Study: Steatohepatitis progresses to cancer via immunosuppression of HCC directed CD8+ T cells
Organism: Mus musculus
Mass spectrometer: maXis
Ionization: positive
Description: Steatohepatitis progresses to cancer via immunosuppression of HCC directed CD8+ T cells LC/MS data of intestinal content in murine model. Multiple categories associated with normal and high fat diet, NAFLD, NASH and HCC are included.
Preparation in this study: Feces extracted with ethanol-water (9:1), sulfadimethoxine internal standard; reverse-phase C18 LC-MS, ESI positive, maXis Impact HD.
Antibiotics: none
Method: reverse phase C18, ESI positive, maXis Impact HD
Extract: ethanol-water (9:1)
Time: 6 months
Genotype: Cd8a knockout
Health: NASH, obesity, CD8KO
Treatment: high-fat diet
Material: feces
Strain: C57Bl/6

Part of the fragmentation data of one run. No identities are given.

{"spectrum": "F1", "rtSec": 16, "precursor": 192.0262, "peaks": [[192.023,999],[185.105,57],[176.094,260],[174.997,290],[174.018,102],[145.012,52],[143.999,80],[134.045,65],[122.927,130],[116.068,62]]}

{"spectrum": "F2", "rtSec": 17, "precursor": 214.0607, "peaks": [[214.061,999],[203.780,59],[198.117,120],[197.099,46],[182.092,46],[170.067,51],[169.132,52],[168.105,34],[167.090,52],[147.112,49],[144.000,51],[129.103,82],[126.068,39],[124.037,52],[120.081,33],[116.069,64],[110.072,79],[86.094,87]]}

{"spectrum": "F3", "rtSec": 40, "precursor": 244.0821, "peaks": [[244.083,448],[228.123,511],[227.105,339],[212.142,226],[197.130,154],[178.114,127],[167.086,140],[166.086,999],[143.116,136],[132.097,163],[131.057,140],[129.106,167],[128.113,158],[120.083,307],[113.033,610],[99.088,127],[97.025,136],[88.974,158]]}

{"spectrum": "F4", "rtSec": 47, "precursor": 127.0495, "peaks": [[127.050,999],[120.980,51],[109.036,76],[108.984,92],[84.958,244]]}

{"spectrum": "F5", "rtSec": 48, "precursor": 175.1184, "peaks": [[175.118,999],[161.036,137],[160.081,217],[159.081,202],[157.123,95],[155.975,111],[150.971,137],[146.028,114],[141.098,107],[132.962,126],[132.050,107],[130.106,214],[129.103,103],[126.062,111],[118.089,206],[108.081,107],[91.039,95],[84.955,92]]}

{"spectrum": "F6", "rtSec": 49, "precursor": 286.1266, "peaks": [[286.127,999],[279.168,142],[274.157,138],[270.072,138],[209.110,154],[195.072,129],[177.997,129],[175.120,243],[171.050,129],[166.099,170],[152.059,275],[147.120,206],[143.028,154],[136.074,263],[120.081,178],[102.058,125],[97.102,142],[84.043,158]]}

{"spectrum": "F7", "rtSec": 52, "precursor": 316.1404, "peaks": [[316.139,999],[314.166,178],[314.128,131],[300.160,146],[298.126,175],[297.124,131],[296.120,181],[288.093,108],[229.133,149],[205.086,120],[201.089,164],[200.105,114],[196.094,131],[151.062,155],[147.108,105],[89.113,129],[85.082,108],[84.081,120]]}

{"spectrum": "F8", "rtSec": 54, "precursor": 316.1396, "peaks": [[316.142,999],[296.117,177],[253.171,120],[233.048,138],[215.141,330],[213.125,294],[189.119,149],[187.100,138],[186.109,117],[175.119,120],[173.130,124],[166.050,163],[159.074,163],[150.065,135],[143.081,120],[129.103,298],[125.069,156],[120.082,259]]}

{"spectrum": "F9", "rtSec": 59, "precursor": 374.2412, "peaks": [[374.244,999],[356.208,171],[339.290,171],[338.133,162],[225.083,171],[204.137,323],[203.056,157],[200.142,289],[183.119,245],[175.108,206],[166.088,460],[147.114,416],[138.089,191],[130.086,240],[128.096,176],[120.082,245],[95.084,162],[88.039,157]]}

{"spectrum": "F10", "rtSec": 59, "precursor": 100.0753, "peaks": [[100.077,999],[82.067,147]]}

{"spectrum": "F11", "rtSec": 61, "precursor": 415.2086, "peaks": [[415.213,87],[413.252,89],[328.123,66],[272.831,53],[251.126,66],[250.129,764],[240.057,102],[205.093,63],[204.087,999],[187.109,100],[186.078,241],[168.068,194],[166.087,196],[144.067,139],[138.057,347],[129.065,63],[126.054,285],[120.081,85]]}

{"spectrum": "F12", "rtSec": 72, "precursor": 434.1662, "peaks": [[434.164,459],[432.292,55],[432.244,85],[432.215,56],[417.906,46],[315.151,48],[274.278,43],[272.113,46],[269.090,165],[244.081,40],[216.060,45],[166.088,100],[152.058,52],[140.035,44],[138.046,56],[137.047,999],[120.083,83],[84.043,58]]}
